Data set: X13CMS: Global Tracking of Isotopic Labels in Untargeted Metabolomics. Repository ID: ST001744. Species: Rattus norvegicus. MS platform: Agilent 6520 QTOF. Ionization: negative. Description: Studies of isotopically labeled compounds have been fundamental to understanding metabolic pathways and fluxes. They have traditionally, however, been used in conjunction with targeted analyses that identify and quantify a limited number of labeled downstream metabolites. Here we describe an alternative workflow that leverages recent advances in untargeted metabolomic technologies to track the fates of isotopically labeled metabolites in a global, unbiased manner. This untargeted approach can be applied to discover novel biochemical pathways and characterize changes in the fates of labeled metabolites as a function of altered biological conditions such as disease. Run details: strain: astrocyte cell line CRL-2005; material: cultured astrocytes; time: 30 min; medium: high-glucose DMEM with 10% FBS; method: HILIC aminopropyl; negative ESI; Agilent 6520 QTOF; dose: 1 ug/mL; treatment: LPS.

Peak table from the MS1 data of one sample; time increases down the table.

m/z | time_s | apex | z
842.821 | 1106 | 3.2e3 | -
996.891 | 1106 | 2.3e3 | -
754.917 | 1106 | 2.3e3 | -
849.882 | 1106 | 2.3e3 | -
335.033 | 1107 | 4.6e3 | -
320.971 | 1107 | 4.2e3 | -
643.959 | 1107 | 3.3e3 | -
823.899 | 1107 | 2.8e3 | -
785.883 | 1107 | 2.7e3 | -
701.898 | 1107 | 2.3e3 | -
447.056 | 1108 | 5.5e3 | -
253.031 | 1108 | 3.8e3 | -
482.896 | 1108 | 2.9e3 | -
797.882 | 1108 | 2.8e3 | -
543.989 | 1108 | 2.8e3 | -
403.032 | 1108 | 2.7e3 | -
707.964 | 1108 | 2.5e3 | -
563.957 | 1108 | 2.5e3 | -
1008.816 | 1108 | 2.3e3 | -
833.918 | 1108 | 2.3e3 | -
938.922 | 1108 | 2.3e3 | -
843.885 | 1108 | 2.2e3 | -
656.768 | 1108 | 2.2e3 | -
560.898 | 1109 | 1.0e4 | -
238.029 | 1109 | 8.7e3 | -
620.855 | 1109 | 5.9e3 | -
424.011 | 1109 | 3.7e3 | -
738.989 | 1109 | 3.3e3 | -
506.013 | 1109 | 3.1e3 | -
739.921 | 1109 | 3.0e3 | -
379.987 | 1109 | 3.0e3 | -
741.901 | 1109 | 3.0e3 | -
214.004 | 1109 | 2.7e3 | -
738.777 | 1109 | 2.4e3 | -
543.070 | 1109 | 2.3e3 | -
417.036 | 1110 | 4.9e3 | -
683.938 | 1110 | 2.9e3 | -
518.019 | 1111 | 4.4e3 | -
760.817 | 1111 | 4.3e3 | -
622.857 | 1111 | 3.3e3 | -
703.900 | 1111 | 2.6e3 | -
809.906 | 1111 | 2.6e3 | -
416.048 | 1111 | 2.5e3 | -
881.866 | 1111 | 2.2e3 | -
657.976 | 1111 | 2.2e3 | -
561.968 | 1112 | 3.4e3 | -
972.882 | 1112 | 2.6e3 | -
717.031 | 1112 | 2.6e3 | -
340.013 | 1113 | 7.8e3 | -
174.930 | 1113 | 5.7e3 | -
354.018 | 1113 | 5.3e3 | -
774.015 | 1113 | 4.0e3 | -
272.016 | 1113 | 3.9e3 | -
659.915 | 1113 | 2.7e3 | -
785.894 | 1113 | 2.6e3 | -
663.044 | 1113 | 2.3e3 | -
743.877 | 1113 | 2.2e3 | -
295.988 | 1114 | 5.5e3 | -
678.814 | 1114 | 5.1e3 | -
529.057 | 1114 | 4.5e3 | -
600.018 | 1114 | 3.6e3 | -
762.823 | 1114 | 3.4e3 | -
481.967 | 1114 | 2.8e3 | -
717.875 | 1114 | 2.8e3 | -
437.945 | 1114 | 2.4e3 | -
619.921 | 1114 | 2.3e3 | -
618.856 | 1115 | 4.5e3 | -
704.861 | 1115 | 4.5e3 | -
599.948 | 1115 | 3.9e3 | -
680.818 | 1115 | 3.7e3 | -
506.013 | 1115 | 3.1e3 | -
587.991 | 1115 | 2.5e3 | -
840.830 | 1115 | 2.3e3 | 1
194.988 | 1115 | 2.2e3 | -
436.019 | 1116 | 5.6e3 | -
447.052 | 1116 | 5.6e3 | -
774.964 | 1116 | 3.8e3 | -
283.054 | 1116 | 3.6e3 | -
192.066 | 1116 | 3.3e3 | -
672.957 | 1116 | 2.2e3 | -
396.893 | 1117 | 9.5e3 | -
398.891 | 1117 | 9.5e3 | -
422.014 | 1117 | 8.5e3 | -
538.852 | 1117 | 5.5e3 | -
659.904 | 1117 | 2.3e3 | -
170.042 | 1118 | 5.2e3 | -
536.854 | 1118 | 4.4e3 | -
509.004 | 1118 | 3.4e3 | -
725.942 | 1118 | 3.0e3 | -
341.091 | 1118 | 2.9e3 | -
844.829 | 1118 | 2.6e3 | -
645.947 | 1118 | 2.4e3 | -
318.886 | 1119 | 4.2e3 | -
762.829 | 1119 | 3.2e3 | -
402.964 | 1119 | 3.2e3 | -
413.049 | 1119 | 2.9e3 | -
774.943 | 1119 | 2.9e3 | -
563.966 | 1119 | 2.8e3 | -
505.090 | 1119 | 2.7e3 | -
657.901 | 1119 | 2.7e3 | -
736.783 | 1119 | 2.6e3 | -
461.068 | 1119 | 2.5e3 | -
598.814 | 1119 | 2.5e3 | -
881.851 | 1119 | 2.3e3 | -
495.048 | 1119 | 2.2e3 | -
637.073 | 1119 | 4.8e3 | -
211.063 | 1119 | 3.3e3 | -
482.903 | 1119 | 3.3e3 | -
676.817 | 1119 | 3.0e3 | -
331.052 | 1119 | 2.7e3 | -
423.090 | 1119 | 2.6e3 | -
736.774 | 1119 | 2.5e3 | -
566.950 | 1119 | 2.5e3 | -
379.067 | 1119 | 2.4e3 | -
517.946 | 1120 | 3.9e3 | -
176.927 | 1120 | 3.8e3 | -
400.895 | 1120 | 3.4e3 | -
719.075 | 1120 | 3.3e3 | -
185.074 | 1120 | 3.0e3 | -
577.905 | 1120 | 2.6e3 | -
847.889 | 1120 | 2.2e3 | -
234.885 | 1121 | 5.2e3 | -
695.018 | 1121 | 3.5e3 | -
399.968 | 1121 | 3.2e3 | -
596.810 | 1121 | 3.2e3 | -
454.851 | 1121 | 3.0e3 | -
738.798 | 1121 | 2.2e3 | -
786.872 | 1122 | 3.0e3 | -
239.075 | 1122 | 2.6e3 | -
801.076 | 1122 | 2.4e3 | -
555.072 | 1123 | 6.9e3 | -
622.869 | 1123 | 2.9e3 | -
758.828 | 1123 | 2.5e3 | -
161.044 | 1123 | 2.2e3 | -
473.070 | 1124 | 9.4e3 | -
342.963 | 1124 | 4.2e3 | -
670.965 | 1124 | 3.5e3 | -
654.768 | 1124 | 3.2e3 | -
318.928 | 1124 | 2.9e3 | -
157.028 | 1124 | 2.7e3 | -
656.775 | 1124 | 2.7e3 | -
227.194 | 1124 | 2.6e3 | -
374.847 | 1125 | 3.9e3 | -
435.948 | 1125 | 3.6e3 | -
389.015 | 1125 | 3.3e3 | -
514.807 | 1125 | 3.1e3 | -
372.849 | 1125 | 3.1e3 | -
752.967 | 1125 | 3.1e3 | -
540.867 | 1125 | 2.8e3 | -
345.004 | 1126 | 4.5e3 | -
681.937 | 1126 | 2.9e3 | -
506.010 | 1126 | 2.8e3 | -
776.996 | 1126 | 2.7e3 | -
738.787 | 1126 | 2.4e3 | -
456.851 | 1127 | 4.1e3 | -
706.885 | 1127 | 3.1e3 | -
181.015 | 1128 | 6.6e3 | -
290.846 | 1128 | 5.6e3 | -
588.982 | 1128 | 4.1e3 | -
623.986 | 1128 | 3.8e3 | -
646.926 | 1128 | 3.6e3 | -
752.958 | 1128 | 2.7e3 | -
225.020 | 1128 | 2.3e3 | -
292.843 | 1129 | 7.0e3 | -
229.076 | 1129 | 3.6e3 | -
682.834 | 1129 | 2.3e3 | -
232.888 | 1130 | 5.2e3 | -
479.972 | 1130 | 3.8e3 | -
533.024 | 1130 | 2.8e3 | -
719.069 | 1130 | 2.6e3 | -
788.877 | 1130 | 2.6e3 | -
764.846 | 1130 | 2.6e3 | -
307.020 | 1130 | 2.6e3 | -
145.997 | 1130 | 2.4e3 | -
659.893 | 1130 | 2.3e3 | -
260.008 | 1130 | 2.2e3 | -
294.841 | 1131 | 3.5e3 | -
566.946 | 1131 | 3.1e3 | -
730.928 | 1131 | 3.0e3 | -
471.014 | 1131 | 2.6e3 | -
670.981 | 1132 | 3.7e3 | -
622.876 | 1132 | 3.0e3 | -
378.904 | 1132 | 2.8e3 | -
643.969 | 1132 | 2.8e3 | -
730.920 | 1132 | 2.7e3 | -
227.198 | 1132 | 2.6e3 | -
729.979 | 1132 | 2.4e3 | -
228.066 | 1133 | 6.4e3 | -
424.974 | 1133 | 5.1e3 | -
397.971 | 1133 | 4.3e3 | -
353.945 | 1133 | 4.0e3 | -
542.906 | 1133 | 2.3e3 | -
318.932 | 1134 | 5.0e3 | -
613.028 | 1134 | 4.5e3 | -
695.014 | 1134 | 3.8e3 | -
481.969 | 1134 | 2.9e3 | -
471.011 | 1134 | 2.4e3 | -
460.907 | 1134 | 2.2e3 | -
508.985 | 1135 | 4.2e3 | -
186.037 | 1135 | 3.8e3 | -
672.977 | 1135 | 3.1e3 | -
307.016 | 1135 | 2.7e3 | -
635.861 | 1135 | 2.4e3 | -
315.108 | 1135 | 2.4e3 | -
320.032 | 1136 | 6.4e3 | -
531.027 | 1136 | 6.2e3 | -
344.997 | 1136 | 4.1e3 | -
400.917 | 1136 | 3.3e3 | -
564.931 | 1136 | 3.3e3 | -
646.931 | 1137 | 3.4e3 | -
615.016 | 1137 | 2.3e3 | -
331.899 | 1137 | 2.2e3 | -
648.941 | 1138 | 3.2e3 | -
220.027 | 1138 | 2.5e3 | -
788.870 | 1138 | 2.2e3 | -
300.110 | 1138 | 2.2e3 | -
257.074 | 1139 | 8.6e3 | -
315.968 | 1139 | 3.8e3 | -
269.086 | 1139 | 3.5e3 | -
451.023 | 1139 | 3.5e3 | -
214.039 | 1139 | 2.6e3 | -
166.012 | 1139 | 2.3e3 | -
586.009 | 1140 | 3.0e3 | -
355.943 | 1140 | 2.8e3 | -
392.071 | 1140 | 2.2e3 | -
276.061 | 1141 | 6.4e3 | -
325.123 | 1141 | 6.4e3 | -
344.134 | 1141 | 5.3e3 | -
320.075 | 1141 | 4.2e3 | -
373.927 | 1141 | 2.6e3 | -
315.110 | 1141 | 2.5e3 | -
329.901 | 1141 | 2.3e3 | -
455.929 | 1141 | 2.2e3 | -
221.051 | 1142 | 7.2e3 | -
287.102 | 1142 | 6.1e3 | -
331.117 | 1142 | 5.7e3 | -
304.132 | 1142 | 4.6e3 | -
566.940 | 1142 | 3.4e3 | -
227.198 | 1142 | 2.4e3 | -
411.899 | 1142 | 2.2e3 | -
165.970 | 1143 | 6.8e3 | -
357.131 | 1143 | 6.6e3 | 1
288.073 | 1143 | 5.3e3 | -
301.095 | 1143 | 3.8e3 | -
646.937 | 1143 | 2.9e3 | -
299.114 | 1143 | 2.4e3 | -
460.897 | 1144 | 2.6e3 | -
724.863 | 1144 | 2.2e3 | -
344.989 | 1145 | 4.6e3 | -
528.056 | 1145 | 4.1e3 | -
590.984 | 1145 | 3.3e3 | -
375.924 | 1145 | 2.4e3 | -
371.144 | 1145 | 2.3e3 | -
622.885 | 1145 | 2.2e3 | -
167.967 | 1146 | 2.8e3 | -
133.980 | 1147 | 7.7e3 | -
506.982 | 1147 | 5.4e3 | -
216.038 | 1147 | 3.2e3 | -
382.034 | 1147 | 2.4e3 | -
177.012 | 1148 | 4.3e3 | -
400.927 | 1148 | 4.0e3 | -
271.944 | 1148 | 2.5e3 | -
213.987 | 1148 | 2.4e3 | -
648.024 | 1148 | 2.4e3 | -
304.060 | 1148 | 2.3e3 | -
344.059 | 1149 | 3.7e3 | -
317.966 | 1149 | 2.9e3 | -
406.077 | 1149 | 2.6e3 | -
130.957 | 1150 | 4.1e3 | -
455.928 | 1150 | 2.3e3 | -
720.811 | 1150 | 2.3e3 | -
258.011 | 1150 | 5.7e3 | -
235.964 | 1150 | 3.4e3 | -
577.894 | 1150 | 3.0e3 | -
575.901 | 1150 | 2.4e3 | -
324.077 | 1150 | 2.3e3 | -
148.980 | 1151 | 4.6e3 | -
461.978 | 1151 | 3.2e3 | -
693.812 | 1151 | 2.6e3 | -
304.058 | 1151 | 2.5e3 | -
300.034 | 1151 | 2.2e3 | -
263.047 | 1152 | 4.1e3 | -
322.937 | 1152 | 3.0e3 | -
291.925 | 1152 | 2.9e3 | -
404.013 | 1152 | 2.6e3 | -
307.011 | 1152 | 2.3e3 | -
307.855 | 1152 | 2.2e3 | -
449.026 | 1153 | 8.7e3 | -
293.922 | 1153 | 2.9e3 | -
720.822 | 1153 | 2.7e3 | -
599.934 | 1153 | 2.2e3 | -
233.967 | 1154 | 5.0e3 | -
368.102 | 1154 | 2.8e3 | -
464.034 | 1155 | 2.3e3 | -
519.942 | 1156 | 3.3e3 | -
248.042 | 1156 | 3.0e3 | -
154.027 | 1157 | 3.0e3 | -
648.932 | 1157 | 2.3e3 | -
351.880 | 1158 | 3.1e3 | -
635.849 | 1158 | 2.8e3 | -
426.058 | 1158 | 2.7e3 | -
450.103 | 1159 | 2.2e3 | -
566.937 | 1162 | 2.9e3 | -
212.838 | 1162 | 2.5e3 | -
349.883 | 1162 | 2.4e3 | -
600.850 | 1168 | 2.5e3 | -
758.615 | 1169 | 2.7e3 | -
874.537 | 1170 | 2.5e3 | -
674.644 | 1171 | 2.9e3 | -
648.938 | 1171 | 2.6e3 | -
564.937 | 1173 | 3.3e3 | -
624.893 | 1173 | 2.8e3 | -
518.849 | 1173 | 2.7e3 | -
459.978 | 1173 | 2.4e3 | -
540.889 | 1174 | 2.8e3 | -
873.525 | 1174 | 2.5e3 | -
851.466 | 1174 | 2.2e3 | -
404.935 | 1175 | 2.2e3 | -
784.640 | 1176 | 2.8e3 | -
874.547 | 1176 | 2.5e3 | -
511.021 | 1176 | 2.3e3 | -
88.040 | 1177 | 7.6e3 | -
900.678 | 1177 | 2.8e3 | -
622.890 | 1177 | 2.5e3 | -
227.194 | 1177 | 2.2e3 | -
879.476 | 1177 | 2.2e3 | -
757.619 | 1178 | 3.1e3 | -
811.716 | 1178 | 2.5e3 | -
644.613 | 1178 | 2.3e3 | -
1018.515 | 1179 | 2.4e3 | -
484.940 | 1180 | 4.3e3 | -
821.482 | 1180 | 2.6e3 | -
179.051 | 1180 | 2.5e3 | -
682.846 | 1180 | 2.2e3 | -
877.502 | 1180 | 2.8e3 | -
1078.407 | 1180 | 2.6e3 | -
516.834 | 1180 | 2.3e3 | -
901.592 | 1180 | 2.3e3 | -
932.525 | 1180 | 2.2e3 | -
783.701 | 1180 | 2.2e3 | -
849.475 | 1181 | 2.7e3 | -
756.650 | 1181 | 2.3e3 | -
1076.468 | 1181 | 2.3e3 | -
674.652 | 1182 | 3.5e3 | -
1136.353 | 1182 | 3.3e3 | 1
542.895 | 1182 | 3.2e3 | -
518.850 | 1182 | 3.1e3 | -
694.738 | 1182 | 2.7e3 | -
776.773 | 1182 | 2.4e3 | -
702.571 | 1182 | 2.3e3 | -
400.934 | 1183 | 6.0e3 | -
792.422 | 1183 | 3.5e3 | -
894.704 | 1183 | 3.4e3 | -
703.587 | 1183 | 2.6e3 | -
673.592 | 1183 | 2.6e3 | -
882.521 | 1183 | 2.6e3 | -
820.484 | 1183 | 2.4e3 | -
910.487 | 1183 | 2.3e3 | -
731.614 | 1183 | 2.3e3 | -
808.747 | 1183 | 2.2e3 | -
929.593 | 1183 | 2.2e3 | -
426.983 | 1184 | 5.0e3 | -
844.563 | 1184 | 4.3e3 | -
960.512 | 1184 | 2.5e3 | -
880.503 | 1184 | 2.5e3 | -
960.526 | 1185 | 2.6e3 | -
873.568 | 1185 | 2.4e3 | -
568.976 | 1185 | 2.4e3 | -
628.937 | 1185 | 2.2e3 | -
959.551 | 1186 | 2.4e3 | -
645.627 | 1186 | 2.3e3 | -
482.936 | 1187 | 4.4e3 | -
458.887 | 1187 | 3.7e3 | -
757.625 | 1187 | 3.2e3 | -
1020.442 | 1187 | 3.1e3 | 1
872.599 | 1187 | 2.9e3 | -
402.938 | 1188 | 5.6e3 | -
369.021 | 1188 | 4.7e3 | -
570.982 | 1188 | 2.5e3 | -
462.895 | 1188 | 2.4e3 | -
576.805 | 1188 | 2.4e3 | -
424.981 | 1189 | 7.3e3 | -
287.019 | 1189 | 6.2e3 | -
206.019 | 1189 | 3.6e3 | -
930.565 | 1189 | 2.8e3 | -
756.668 | 1189 | 2.4e3 | -
804.827 | 1189 | 2.3e3 | -
686.893 | 1189 | 2.2e3 | -
928.585 | 1189 | 2.2e3 | -
988.538 | 1190 | 2.6e3 | -
791.504 | 1190 | 2.4e3 | -
225.004 | 1190 | 2.4e3 | -
626.924 | 1190 | 2.3e3 | -
784.757 | 1191 | 2.7e3 | -
1010.617 | 1191 | 2.5e3 | -
811.706 | 1191 | 2.5e3 | -
757.615 | 1192 | 3.1e3 | -
723.791 | 1192 | 2.6e3 | -
1136.352 | 1192 | 2.5e3 | -
813.668 | 1193 | 3.0e3 | -
